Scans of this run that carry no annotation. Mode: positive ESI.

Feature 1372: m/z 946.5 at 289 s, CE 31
Top [60-100%]:
796.6, 827.5, 828.8, 848.6, 872.0, 895.3, 900.8, 902.5, 909.4, 912.8, 915.2, 928.6
High [25-60%]:
408.3, 518.5, 630.9, 665.7, 723.8, 816.8, 824.0, 830.3, 884.6, 887.6, 892.8, 903.3, 927.3, 929.4, 934.5, 936.5

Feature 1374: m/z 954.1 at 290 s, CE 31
Top [60-100%]:
826.2, 897.8, 907.4, 934.8, 936.5
High [25-60%]:
489.3, 508.1, 692.0, 743.4, 834.2, 837.3, 839.6, 844.6, 849.1, 888.4, 890.9, 908.7, 909.7, 913.8, 918.6, 922.4, 930.8, 932.6, 935.6, 938.6, 939.9, 954.0
Mid [5-25%]:
685.9

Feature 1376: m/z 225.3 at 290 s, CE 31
Top [60-100%]:
100.1
Mid [5-25%]:
143.1
Low [0-5%]:
83.2, 101.2, 133.2, 197.1, 207.2

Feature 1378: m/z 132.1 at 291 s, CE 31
Top [60-100%]:
86.1
Low [0-5%]:
89.1

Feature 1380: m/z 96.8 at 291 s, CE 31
Top [60-100%]:
55.2, 69.1, 79.0
Mid [5-25%]:
67.1, 77.0

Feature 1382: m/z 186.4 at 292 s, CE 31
Top [60-100%]:
57.2, 71.2, 169.0
High [25-60%]:
85.1, 167.1, 168.3
Mid [5-25%]:
72.2, 99.1, 110.1, 111.1, 123.1, 125.3, 126.2, 139.3, 140.2, 141.1, 143.0, 149.2, 150.4, 151.2, 153.1, 154.1, 155.1, 157.2, 158.2, 159.2
Low [0-5%]:
113.2, 170.1

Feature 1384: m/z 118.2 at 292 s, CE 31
Top [60-100%]:
72.1
Low [0-5%]:
100.1

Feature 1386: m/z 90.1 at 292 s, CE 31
Top [60-100%]:
61.9, 72.1
Mid [5-25%]:
60.8, 90.1
Low [0-5%]:
58.2, 59.8, 73.0

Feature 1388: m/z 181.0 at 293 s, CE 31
Top [60-100%]:
133.2, 134.1
Mid [5-25%]:
135.1, 149.0, 162.0, 163.1
Low [0-5%]:
121.1, 132.2, 152.1, 153.1, 160.9

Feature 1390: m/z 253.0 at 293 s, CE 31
Top [60-100%]:
221.1
High [25-60%]:
161.1, 189.1, 238.9
Mid [5-25%]:
133.1, 147.2, 180.1, 207.1, 223.1, 224.1, 225.2, 234.3, 235.2
Low [0-5%]:
119.2, 126.9, 162.2, 177.0, 178.0, 179.2, 190.1, 191.1, 192.2, 193.1, 197.1, 202.1, 205.9, 217.2, 222.2

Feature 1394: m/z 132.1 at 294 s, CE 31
Top [60-100%]:
86.2

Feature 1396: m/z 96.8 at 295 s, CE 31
Top [60-100%]:
55.2, 69.1, 79.0
Mid [5-25%]:
97.0
Low [0-5%]:
56.2, 67.2

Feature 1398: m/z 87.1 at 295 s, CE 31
Top [60-100%]:
69.1
Mid [5-25%]:
55.1
Low [0-5%]:
57.1, 59.2

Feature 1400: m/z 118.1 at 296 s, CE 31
Top [60-100%]:
72.1
Low [0-5%]:
100.1

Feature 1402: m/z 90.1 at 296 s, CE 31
Top [60-100%]:
62.0, 72.0
High [25-60%]:
61.0
Mid [5-25%]:
73.2
Low [0-5%]:
57.1, 58.1, 90.0

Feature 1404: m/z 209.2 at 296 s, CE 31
Top [60-100%]:
194.2, 209.2
Mid [5-25%]:
195.2
Low [0-5%]:
107.2, 125.1, 153.2, 167.1, 179.1, 191.1

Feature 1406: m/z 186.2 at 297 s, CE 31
Top [60-100%]:
110.0, 167.1
High [25-60%]:
153.1, 168.1, 169.0
Mid [5-25%]:
111.1, 123.2, 126.1, 135.1, 139.2, 140.1, 141.1, 143.1, 149.2, 151.1, 154.0, 155.1, 157.2, 159.1, 170.1
Low [0-5%]:
83.1, 125.2, 127.2, 129.1, 131.1, 142.3, 145.2, 158.2

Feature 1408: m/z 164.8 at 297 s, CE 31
Top [60-100%]:
133.1
Mid [5-25%]:
132.0
Low [0-5%]:
118.0, 134.0

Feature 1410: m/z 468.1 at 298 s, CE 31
Top [60-100%]:
449.3, 450.3
High [25-60%]:
383.4, 393.2, 421.1, 435.0, 437.3, 438.7, 458.7
Mid [5-25%]:
323.3, 330.9, 342.9, 373.0, 391.9, 405.2, 406.2, 407.6, 408.7, 411.3, 418.8, 422.1, 423.0, 423.8, 424.9, 435.8, 436.6, 440.1, 452.5

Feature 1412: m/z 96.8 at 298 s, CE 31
Top [60-100%]:
55.1, 69.2, 79.2
Mid [5-25%]:
67.0, 97.1
Low [0-5%]:
70.2, 85.1

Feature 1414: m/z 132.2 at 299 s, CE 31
Top [60-100%]:
86.2
Low [0-5%]:
89.0

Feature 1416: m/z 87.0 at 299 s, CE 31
Top [60-100%]:
69.2
High [25-60%]:
55.2
Low [0-5%]:
57.1, 59.1

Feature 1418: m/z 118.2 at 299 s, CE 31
Top [60-100%]:
72.1
Low [0-5%]:
100.2

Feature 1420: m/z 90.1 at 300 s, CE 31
Top [60-100%]:
62.1, 72.1
High [25-60%]:
61.3
Mid [5-25%]:
73.3
Low [0-5%]:
57.1, 58.1, 59.8, 90.1

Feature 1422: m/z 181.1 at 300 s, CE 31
Top [60-100%]:
134.1
High [25-60%]:
133.1, 135.1
Mid [5-25%]:
149.1, 163.1
Low [0-5%]:
121.1, 136.1, 139.2, 153.1, 161.0, 162.0, 164.1

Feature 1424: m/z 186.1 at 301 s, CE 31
Top [60-100%]:
110.2, 167.1
High [25-60%]:
130.2, 153.1, 169.0
Mid [5-25%]:
102.2, 109.4, 111.1, 116.2, 123.1, 126.3, 131.2, 139.2, 140.2, 141.2, 142.2, 143.0, 144.2, 145.2, 149.1, 151.1, 154.0, 155.1, 156.9, 158.0, 159.1, 168.1
Low [0-5%]:
72.2

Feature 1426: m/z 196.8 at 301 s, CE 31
Top [60-100%]:
168.1
High [25-60%]:
164.0, 167.1, 179.1
Mid [5-25%]:
137.2, 150.1, 151.1, 154.1, 165.1, 169.1, 178.1
Low [0-5%]:
81.1, 95.1, 109.3, 123.2, 124.1, 127.1, 135.2, 136.2, 138.2, 139.2, 140.2, 141.1, 152.1, 153.0, 155.1, 161.2, 180.1

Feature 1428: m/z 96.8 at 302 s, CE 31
Top [60-100%]:
55.2, 69.1, 79.1
Mid [5-25%]:
67.2
Low [0-5%]:
54.1, 56.0, 68.2

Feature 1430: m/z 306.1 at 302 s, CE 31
Top [60-100%]:
288.9
Mid [5-25%]:
145.1, 216.7, 288.3
Low [0-5%]:
144.5, 271.2

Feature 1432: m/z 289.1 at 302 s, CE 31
Top [60-100%]:
270.3
High [25-60%]:
271.2
Mid [5-25%]:
118.1, 144.2, 145.1, 217.0, 243.1, 256.9
Low [0-5%]:
100.1, 173.3, 216.0, 226.3, 229.1, 231.0, 232.2, 241.4, 242.0, 245.1, 246.2, 247.2, 253.2, 256.0, 259.0, 260.2, 261.1, 269.2, 272.0, 275.1

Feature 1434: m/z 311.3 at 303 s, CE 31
Top [60-100%]:
279.1, 293.3, 311.4
High [25-60%]:
278.3
Mid [5-25%]:
135.0, 137.1, 183.0, 185.1, 199.2, 213.0, 215.2, 219.2, 223.0, 237.4, 252.7, 255.0, 261.0, 265.0, 266.2, 266.9, 274.4, 280.0, 282.1, 292.6, 294.1, 294.7, 296.9, 303.9

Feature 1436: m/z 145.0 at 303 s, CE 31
Top [60-100%]:
73.1, 85.2, 127.1
High [25-60%]:
101.1
Mid [5-25%]:
84.1, 86.2, 98.1, 99.1, 100.1, 102.0, 103.2, 109.0, 113.2, 115.1, 116.0, 117.1, 118.2, 126.1, 128.1
Low [0-5%]:
57.2, 69.1, 71.1, 79.3, 83.1, 111.0, 112.1, 132.2, 145.2

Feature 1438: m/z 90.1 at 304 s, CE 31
Top [60-100%]:
62.1, 72.1
High [25-60%]:
61.5
Mid [5-25%]:
58.2, 60.7
Low [0-5%]:
57.1, 73.0, 75.6, 90.2

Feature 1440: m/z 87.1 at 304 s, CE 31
Top [60-100%]:
55.1, 69.1
Mid [5-25%]:
57.2
Low [0-5%]:
59.2, 87.2

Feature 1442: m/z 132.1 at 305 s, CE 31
Top [60-100%]:
86.2
Low [0-5%]:
89.1

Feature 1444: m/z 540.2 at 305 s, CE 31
Top [60-100%]:
521.3, 522.9
High [25-60%]:
493.0, 507.3, 508.4, 522.1
Mid [5-25%]:
285.4, 297.1, 308.8, 317.7, 411.1, 419.3, 425.3, 447.2, 451.4, 465.2, 475.4, 477.2, 481.3, 482.8, 490.6, 495.2, 497.2, 503.4, 509.3, 511.4, 518.1, 526.0

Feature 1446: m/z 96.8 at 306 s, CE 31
Top [60-100%]:
55.2, 69.2, 79.1
Mid [5-25%]:
68.3, 78.1, 97.2
Low [0-5%]:
51.1

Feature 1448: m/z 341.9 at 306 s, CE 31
Top [60-100%]:
325.0
Mid [5-25%]:
309.1
Low [0-5%]:
281.1, 285.1, 295.1, 297.1, 310.2, 311.4, 313.1, 323.2, 325.9, 326.9

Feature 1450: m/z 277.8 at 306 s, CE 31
Top [60-100%]:
235.2, 245.0, 259.1
High [25-60%]:
201.1, 219.1, 221.2, 231.0, 246.0, 260.1
Mid [5-25%]:
113.2, 161.2, 171.1, 189.1, 203.0, 204.1, 204.9, 217.2, 232.0, 233.1, 234.2, 241.3, 242.1, 247.1, 249.0, 249.9, 251.0, 261.0, 262.9

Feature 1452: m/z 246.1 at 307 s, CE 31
Top [60-100%]:
229.2
High [25-60%]:
228.4
Mid [5-25%]:
156.1, 199.0, 200.1, 201.0, 203.2, 213.1, 214.1, 215.1, 217.1, 219.0, 227.1, 237.6
Low [0-5%]:
157.1, 171.1, 175.2, 185.0, 187.1, 189.2, 191.2, 192.0, 201.9, 204.1, 218.0, 231.0, 232.1, 246.2

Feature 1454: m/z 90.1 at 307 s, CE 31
Top [60-100%]:
62.1, 72.2
High [25-60%]:
61.3
Mid [5-25%]:
58.2, 71.5, 73.1
Low [0-5%]:
75.3, 90.0

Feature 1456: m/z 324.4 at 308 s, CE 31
Top [60-100%]:
306.3
High [25-60%]:
100.1, 305.4
Mid [5-25%]:
113.2, 220.3, 221.3, 244.3, 258.3, 261.3, 262.3, 280.3, 286.3, 287.3, 288.3, 307.4
Low [0-5%]:
128.3, 207.3, 218.2, 222.3, 235.2, 239.2, 243.3, 250.3, 259.4, 260.2, 278.3, 289.4, 304.4

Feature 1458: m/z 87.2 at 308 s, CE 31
Top [60-100%]:
55.1, 69.1
Mid [5-25%]:
57.1
Low [0-5%]:
59.1, 87.2

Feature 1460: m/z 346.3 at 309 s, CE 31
Top [60-100%]:
328.2, 329.1
High [25-60%]:
297.1, 313.1, 314.1, 327.3
Mid [5-25%]:
218.1, 241.2, 242.3, 243.1, 259.2, 272.2, 273.2, 284.9, 287.3, 295.3, 299.2, 300.2, 301.1, 303.4, 311.0, 315.2, 319.3, 326.4, 330.1, 330.8, 337.0, 346.0

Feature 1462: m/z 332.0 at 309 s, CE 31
Top [60-100%]:
297.2
Mid [5-25%]:
299.1, 313.1, 314.3, 315.1
Low [0-5%]:
191.1, 242.8, 252.9, 255.1, 257.1, 259.0, 269.1, 271.4, 273.0, 285.1, 286.2, 287.1, 288.1, 289.1, 300.1, 301.1, 302.9, 305.3, 316.2, 317.2, 324.2, 332.3

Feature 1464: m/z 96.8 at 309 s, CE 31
Top [60-100%]:
69.2, 79.2
High [25-60%]:
55.1
Mid [5-25%]:
68.2

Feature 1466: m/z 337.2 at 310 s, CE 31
Top [60-100%]:
305.1, 319.2
High [25-60%]:
263.2, 304.4, 337.2
Mid [5-25%]:
127.1, 185.1, 197.2, 207.1, 209.3, 210.9, 223.4, 225.2, 249.2, 265.3, 275.4, 277.1, 277.9, 286.3, 290.2, 291.2, 292.2, 293.1, 308.7, 318.1, 320.3, 322.5, 328.0

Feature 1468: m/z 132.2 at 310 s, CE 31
Top [60-100%]:
86.2
Low [0-5%]:
89.0, 104.1

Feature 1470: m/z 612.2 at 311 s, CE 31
Top [60-100%]:
592.8, 595.1
High [25-60%]:
355.2, 356.1, 357.1, 565.4, 578.8, 579.5, 593.6, 594.3, 599.9
Mid [5-25%]:
267.0, 273.5, 344.1, 373.9, 410.9, 431.4, 502.4, 551.5, 561.9, 564.7, 566.3, 567.3, 577.5, 580.4, 581.5, 582.6, 601.5

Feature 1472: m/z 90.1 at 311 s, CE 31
Top [60-100%]:
61.8, 72.0
Mid [5-25%]:
60.7
Low [0-5%]:
55.1, 57.0, 58.3, 62.5, 73.1, 90.1

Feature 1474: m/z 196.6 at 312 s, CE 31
Top [60-100%]:
164.1, 178.1, 179.2
High [25-60%]:
153.0, 154.1, 165.0, 167.0
Mid [5-25%]:
109.2, 113.1, 123.1, 124.9, 137.2, 138.2, 141.2, 147.1, 150.1, 151.2, 152.1, 155.0, 161.2, 163.4, 166.1, 168.0, 169.1, 182.0, 182.9
Low [0-5%]:
95.2, 139.2

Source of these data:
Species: Rattus norvegicus
Mass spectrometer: Thermo Q Exactive Orbitrap
Study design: Study of cerebral metabolite pools in rat brain after acute cocaine injection and after withdrawal following repeated cocaine, compared with controls.
Method: positive mode, reversed phase C18-PFP
Material: brain tissue
Sample: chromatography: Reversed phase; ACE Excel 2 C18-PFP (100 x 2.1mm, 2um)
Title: Cocaine administration and withdrawal
Accession: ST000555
